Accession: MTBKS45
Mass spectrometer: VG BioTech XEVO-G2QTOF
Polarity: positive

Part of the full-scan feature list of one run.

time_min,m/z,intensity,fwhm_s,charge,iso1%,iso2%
11.94,249.209,4.3e2,2,-,-,-
11.94,233.078,4.2e2,1,-,-,-
11.94,234.018,5.0e2,1,-,-,-
11.94,419.313,3.5e2,1,-,-,-
11.95,391.282,3.5e2,1,-,-,-
11.95,271.976,2.7e2,1,-,-,-
11.95,354.287,3.6e2,3,-,-,-
11.95,158.098,3.1e2,1,-,-,-
11.96,375.208,5.9e2,1,1,23,-
11.96,158.095,3.2e2,1,-,-,-
11.96,196.063,3.2e2,2,-,-,-
11.96,607.284,3.0e2,1,-,-,-
11.96,391.289,2.8e2,2,-,-,-
11.96,170.097,4.5e2,2,-,-,-
11.96,182.188,3.3e2,1,-,-,-
11.96,130.157,2.7e2,1,-,-,-
11.96,232.015,3.1e2,1,-,-,-
11.97,234.018,5.3e2,1,-,-,-
11.97,429.242,5.1e2,5,-,-,-
11.97,457.272,6.3e2,3,-,-,-
11.97,249.204,3.7e2,1,-,-,-
11.97,102.128,2.9e2,2,-,-,-
11.97,271.183,4.7e2,1,-,-,-
11.97,419.315,5.2e2,5,-,-,-
11.98,229.141,6.3e2,5,-,-,-
11.98,422.303,3.3e2,3,-,-,-
11.98,251.183,3.2e2,2,-,-,-
11.98,234.020,6.2e2,1,-,-,-
11.98,368.301,4.8e2,2,-,-,-
11.99,231.098,3.8e2,4,-,-,-
11.99,146.980,6.7e2,4,-,-,-
11.99,139.912,2.8e2,1,-,-,-
12.00,196.062,2.8e2,1,-,-,-
12.00,171.150,4.9e2,2,-,-,-
12.00,429.238,4.7e2,1,-,-,-
12.00,217.104,4.4e2,4,-,-,-
12.00,391.283,3.0e2,1,-,-,-
12.00,215.126,6.3e2,4,-,-,-
12.00,182.193,5.0e2,2,-,-,-
12.01,419.327,3.5e2,1,1,35,27
